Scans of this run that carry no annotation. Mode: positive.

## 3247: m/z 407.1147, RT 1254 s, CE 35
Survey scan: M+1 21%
strong (>30%): 215.1146
medium (5-30%): 206.9295 307.1321 316.9629 347.0989 388.4267 389.1796
weak (<5%): 270.7682 280.1769 281.3193 370.7773 398.2822

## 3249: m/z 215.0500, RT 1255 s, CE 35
strong (>30%): 196.9547
weak (<5%): 115.0393 141.0578 179.1146

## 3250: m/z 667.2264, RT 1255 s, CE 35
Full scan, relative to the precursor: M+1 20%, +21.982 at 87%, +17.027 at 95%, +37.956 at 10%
strong (>30%): 589.0788 613.0164
medium (5-30%): 349.2196 445.1341 505.1131 629.0628

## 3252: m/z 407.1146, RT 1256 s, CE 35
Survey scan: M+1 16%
strong (>30%): 215.1274
medium (5-30%): 306.9852 316.7887 389.1969
weak (<5%): 311.2557 333.3107 357.0135

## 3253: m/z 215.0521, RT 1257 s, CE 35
strong (>30%): 197.0424
medium (5-30%): 115.0706 169.0785 206.0511

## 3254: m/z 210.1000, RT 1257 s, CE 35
strong (>30%): 175.0620 192.8277

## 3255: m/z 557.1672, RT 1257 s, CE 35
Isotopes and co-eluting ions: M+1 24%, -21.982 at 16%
strong (>30%): 365.0954
medium (5-30%): 437.2287 460.2896 461.1120 518.7952 539.2744
weak (<5%): 215.0544 394.1217

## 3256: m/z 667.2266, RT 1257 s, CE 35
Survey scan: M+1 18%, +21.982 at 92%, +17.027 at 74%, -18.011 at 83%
strong (>30%): 324.9775 486.9744 548.7150 559.0108 629.1875 648.7288
medium (5-30%): 420.9336 504.9986 578.6068 595.3647 631.0620 649.5945

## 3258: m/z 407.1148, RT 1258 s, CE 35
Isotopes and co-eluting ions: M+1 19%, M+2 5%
strong (>30%): 215.0771
medium (5-30%): 307.1115 347.1277 389.0993
weak (<5%): 371.1890

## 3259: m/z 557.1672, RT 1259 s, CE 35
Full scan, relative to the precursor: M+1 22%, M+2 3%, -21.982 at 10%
strong (>30%): 365.2053
medium (5-30%): 215.0236
weak (<5%): 437.2289 438.2069

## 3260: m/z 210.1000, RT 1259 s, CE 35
strong (>30%): 174.9576 192.8244

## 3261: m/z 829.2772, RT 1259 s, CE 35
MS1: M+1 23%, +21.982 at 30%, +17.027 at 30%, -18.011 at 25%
strong (>30%): 445.2607 540.4849 649.2105 681.3599 695.3132 700.3495 730.6707 810.2250
medium (5-30%): 636.7411

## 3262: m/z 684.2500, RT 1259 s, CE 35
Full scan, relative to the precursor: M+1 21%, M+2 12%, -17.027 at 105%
strong (>30%): 324.8662 384.4525 677.7702
medium (5-30%): 467.5567 491.9573 504.2119 542.3123 602.8099 618.3309 623.3233 653.8006 661.0838

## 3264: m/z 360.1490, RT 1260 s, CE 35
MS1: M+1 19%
strong (>30%): 324.9058
medium (5-30%): 342.0783 342.9048

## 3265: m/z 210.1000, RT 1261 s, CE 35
strong (>30%): 175.0270 192.8017
weak (<5%): 191.7285

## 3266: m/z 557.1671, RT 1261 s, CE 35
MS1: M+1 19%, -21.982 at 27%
strong (>30%): 365.2504
medium (5-30%): 215.0061 437.2700
weak (<5%): 497.2320

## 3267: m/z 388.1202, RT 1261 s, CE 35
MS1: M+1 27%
strong (>30%): 196.0489 218.1544
medium (5-30%): 200.2074 201.0217 208.8910 215.2255 298.1682 299.1036 370.2430 371.3857
weak (<5%): 170.8925 172.9505 369.0882

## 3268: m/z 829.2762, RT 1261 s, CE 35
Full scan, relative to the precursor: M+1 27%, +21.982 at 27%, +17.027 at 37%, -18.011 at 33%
strong (>30%): 487.2355 511.4393 649.2189 673.2525 730.8701 783.5721
medium (5-30%): 635.4558

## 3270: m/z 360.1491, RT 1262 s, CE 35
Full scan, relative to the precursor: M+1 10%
strong (>30%): 324.8838
medium (5-30%): 342.1541 342.9705
weak (<5%): 288.8188

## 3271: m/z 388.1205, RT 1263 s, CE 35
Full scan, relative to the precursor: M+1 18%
strong (>30%): 196.0767
medium (5-30%): 163.0915 200.0058 201.0858 215.0777 218.0885 288.2415 298.0640 299.1385 341.7588 370.0861
weak (<5%): 170.9593 371.0442 379.2467

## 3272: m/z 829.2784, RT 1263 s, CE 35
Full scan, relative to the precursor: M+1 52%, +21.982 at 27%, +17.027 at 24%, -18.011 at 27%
strong (>30%): 302.2500 555.5438 635.5867 637.1859 744.8136 811.4142
medium (5-30%): 673.3937 810.6362

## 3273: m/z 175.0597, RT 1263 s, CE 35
strong (>30%): 74.8905 100.8834 156.8754
medium (5-30%): 56.8933 118.8541

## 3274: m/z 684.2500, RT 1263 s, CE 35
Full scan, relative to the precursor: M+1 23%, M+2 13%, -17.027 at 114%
strong (>30%): 341.1428 404.1118 492.1387 665.4031 675.5258
medium (5-30%): 329.1224 429.3865 551.2570 558.4080 612.5898 666.7310

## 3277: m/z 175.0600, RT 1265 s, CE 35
strong (>30%): 74.8752 100.9341 156.9134
medium (5-30%): 56.9003 118.8717

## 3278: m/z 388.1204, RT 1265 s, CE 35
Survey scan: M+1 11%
strong (>30%): 196.0619 299.2247
medium (5-30%): 215.1189 218.1074 342.2990 369.7664 370.8396
weak (<5%): 201.0936 209.0685 288.1011 298.2824 324.7535 350.1948 352.2013

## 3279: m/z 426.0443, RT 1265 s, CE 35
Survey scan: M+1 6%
strong (>30%): 306.0861 336.0565
medium (5-30%): 408.1186
weak (<5%): 365.8607

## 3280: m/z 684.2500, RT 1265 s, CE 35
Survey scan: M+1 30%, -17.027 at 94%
strong (>30%): 492.2338 500.5267 649.3317

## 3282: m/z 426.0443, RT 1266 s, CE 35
strong (>30%): 306.0468 336.1408 407.9223
medium (5-30%): 345.2053 396.2094 412.0298 417.0221
weak (<5%): 248.1595 378.2007 389.8595 408.6812

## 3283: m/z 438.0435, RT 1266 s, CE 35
strong (>30%): 420.1347
medium (5-30%): 401.7180
weak (<5%): 338.1055 345.9731

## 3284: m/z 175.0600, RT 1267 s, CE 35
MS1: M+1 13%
strong (>30%): 100.8564 157.0068
medium (5-30%): 118.9289

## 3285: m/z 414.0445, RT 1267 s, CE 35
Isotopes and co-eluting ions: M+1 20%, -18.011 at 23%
strong (>30%): 301.1987 324.1550
medium (5-30%): 274.7873 294.1022 302.2339 322.2612 330.3111 357.7501 378.1858 396.4154
weak (<5%): 252.0846 258.9174 368.0908

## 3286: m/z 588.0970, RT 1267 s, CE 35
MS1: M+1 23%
strong (>30%): 396.1615 529.0497 570.0617
medium (5-30%): 288.1526 296.9362 305.9379 336.0244 390.1578 394.9982 408.0849 426.1685 427.0248 450.2357 467.4203 468.1612 469.2807 487.5904 496.7839 498.0413 542.4356 546.5622 571.6447

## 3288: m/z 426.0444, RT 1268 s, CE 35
strong (>30%): 306.0979 336.0376
medium (5-30%): 366.0220 407.0034 408.0683
weak (<5%): 305.3730 318.0593 345.2807 380.3161 387.9092 396.2111

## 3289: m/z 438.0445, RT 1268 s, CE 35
strong (>30%): 420.0922
medium (5-30%): 346.0105 402.0795
weak (<5%): 338.0472 364.1198

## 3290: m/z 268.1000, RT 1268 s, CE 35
strong (>30%): 135.9481

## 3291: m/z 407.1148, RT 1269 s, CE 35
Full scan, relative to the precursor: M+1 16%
strong (>30%): 215.1366 216.1234 318.0508 390.2000
medium (5-30%): 239.0757 252.8254 267.2984 277.2430 288.1721 290.0388 305.9281 330.0650 334.3350 362.0719 363.6979 364.3048 372.0940 377.0851 378.0096 379.0144 389.1459 390.8388

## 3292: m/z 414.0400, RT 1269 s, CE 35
strong (>30%): 301.1965 323.9961
medium (5-30%): 294.1810 395.4550 396.0938
weak (<5%): 315.9484 351.9777

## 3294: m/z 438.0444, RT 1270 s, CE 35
strong (>30%): 420.1102
medium (5-30%): 402.0294
weak (<5%): 338.0278 345.9854

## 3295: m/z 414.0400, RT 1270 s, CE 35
strong (>30%): 324.0472 396.0369
medium (5-30%): 294.0756 301.2935 352.4285 353.8596
weak (<5%): 306.0446 326.2115 370.1999

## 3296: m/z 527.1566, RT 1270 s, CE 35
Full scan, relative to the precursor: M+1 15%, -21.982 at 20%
strong (>30%): 365.1710
medium (5-30%): 347.1976 467.2438
weak (<5%): 490.9362 509.2356

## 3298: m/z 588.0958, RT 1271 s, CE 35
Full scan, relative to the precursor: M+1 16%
strong (>30%): 306.0854 396.0750 529.0618
medium (5-30%): 336.0741 389.8343 397.1257 408.0342 426.0202 468.0854 498.0014 527.4131 570.0067
weak (<5%): 368.1088 469.0797

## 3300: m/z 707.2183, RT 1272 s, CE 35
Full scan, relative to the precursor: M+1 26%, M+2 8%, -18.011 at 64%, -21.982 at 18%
strong (>30%): 365.2103
medium (5-30%): 566.9688
weak (<5%): 595.1010

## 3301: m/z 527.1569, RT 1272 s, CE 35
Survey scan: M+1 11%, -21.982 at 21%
strong (>30%): 347.1415 365.1664
medium (5-30%): 467.3371 509.3083
weak (<5%): 366.1532 491.1885

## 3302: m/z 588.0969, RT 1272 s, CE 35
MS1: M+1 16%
strong (>30%): 305.8991 396.1285 408.0013 528.8730
medium (5-30%): 336.1716 365.9697 377.2742 390.1217 409.4398 425.9528 468.0889 469.1497 495.9035 515.7482 527.3140 533.6382 540.4601 544.3795 550.9760 569.8455
weak (<5%): 334.9971 541.5721

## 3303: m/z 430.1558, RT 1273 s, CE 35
strong (>30%): 268.1618
weak (<5%): 384.0829 400.0938 412.3616

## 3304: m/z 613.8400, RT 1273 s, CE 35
strong (>30%): 451.1328 480.3066 523.3179 544.3719 569.9495 572.1348 575.0467 594.9481
medium (5-30%): 329.2778 353.0587 432.9673 441.8206 463.2538 486.6556 487.2580 497.4659 515.7399 517.3110 566.1635 576.8779 586.5759 590.1074

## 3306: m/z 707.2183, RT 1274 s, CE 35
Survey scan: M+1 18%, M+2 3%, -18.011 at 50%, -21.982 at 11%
strong (>30%): 365.2658
medium (5-30%): 545.2448 615.5193
weak (<5%): 642.3183

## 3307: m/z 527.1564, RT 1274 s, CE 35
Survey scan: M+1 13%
strong (>30%): 365.2539
medium (5-30%): 347.1802 467.2674
weak (<5%): 490.9106 509.3537

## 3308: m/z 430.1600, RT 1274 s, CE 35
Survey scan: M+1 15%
strong (>30%): 268.1892
medium (5-30%): 136.0807

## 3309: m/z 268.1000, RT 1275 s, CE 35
strong (>30%): 135.9958

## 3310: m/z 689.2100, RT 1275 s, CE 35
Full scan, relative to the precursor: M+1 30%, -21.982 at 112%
strong (>30%): 527.3195
medium (5-30%): 347.2013 365.1783 509.4893 629.3386 671.3362
weak (<5%): 591.2089 630.4283

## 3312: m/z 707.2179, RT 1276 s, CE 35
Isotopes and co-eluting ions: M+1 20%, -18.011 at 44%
strong (>30%): 365.1647
medium (5-30%): 688.4557
weak (<5%): 670.4438

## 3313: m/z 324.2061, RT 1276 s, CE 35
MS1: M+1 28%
strong (>30%): 268.1365
weak (<5%): 233.9976

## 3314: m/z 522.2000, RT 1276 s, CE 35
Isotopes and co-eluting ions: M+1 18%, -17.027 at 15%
strong (>30%): 324.8629 486.8678 504.7042
medium (5-30%): 342.6919 359.9621 433.3115 468.4644 476.3377 483.5366 486.0883 490.3571 492.8161 503.6100
weak (<5%): 329.1592 385.2308 388.4481 424.3306 502.3990

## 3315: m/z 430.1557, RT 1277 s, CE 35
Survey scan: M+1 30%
strong (>30%): 268.0617
weak (<5%): 135.9916

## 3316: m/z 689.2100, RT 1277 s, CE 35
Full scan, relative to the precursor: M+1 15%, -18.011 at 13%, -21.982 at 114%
strong (>30%): 527.2164
medium (5-30%): 347.1780 365.2576 509.3285 629.2564 679.3771
weak (<5%): 393.7905 563.9438 671.3203

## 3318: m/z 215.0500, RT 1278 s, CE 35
strong (>30%): 196.9978
weak (<5%): 69.9691 74.0888 110.9417 155.1440 168.9242 187.2428

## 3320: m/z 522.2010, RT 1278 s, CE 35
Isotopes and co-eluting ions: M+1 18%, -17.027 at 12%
strong (>30%): 324.9492 504.7908
medium (5-30%): 288.8198 342.8476 404.0518 425.8196 431.3950 441.5300 452.9153 454.3331 487.3214 503.8395
weak (<5%): 162.9305 204.8022 219.8443 271.0756 329.0544 473.9816 476.4221

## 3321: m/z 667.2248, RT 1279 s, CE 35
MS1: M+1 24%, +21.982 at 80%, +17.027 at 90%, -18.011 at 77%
strong (>30%): 325.2897 458.8304 470.1044 474.8271 486.8082 579.1678 630.8412 648.6085
medium (5-30%): 393.0951 457.1172 494.6751 553.2316

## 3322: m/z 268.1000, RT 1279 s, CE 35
strong (>30%): 136.0471
weak (<5%): 249.9657

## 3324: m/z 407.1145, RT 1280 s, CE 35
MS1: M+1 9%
strong (>30%): 215.0351
medium (5-30%): 347.2070 368.8873 389.1734
weak (<5%): 152.1381 225.8823 307.1614 308.0531 371.3801

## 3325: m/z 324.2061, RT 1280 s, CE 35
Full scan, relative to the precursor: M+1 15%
strong (>30%): 268.2136
weak (<5%): 305.9437

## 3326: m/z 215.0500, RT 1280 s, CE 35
strong (>30%): 197.0638
medium (5-30%): 116.0092 154.8020 169.1401 197.8478
weak (<5%): 114.9684 124.9211

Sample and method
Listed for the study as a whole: food metagenome, blank sample
Instrument: LTQ-FT (Thermo Fisher Scientific)
Sample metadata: organism: food metagenome; food: Bread
Dataset: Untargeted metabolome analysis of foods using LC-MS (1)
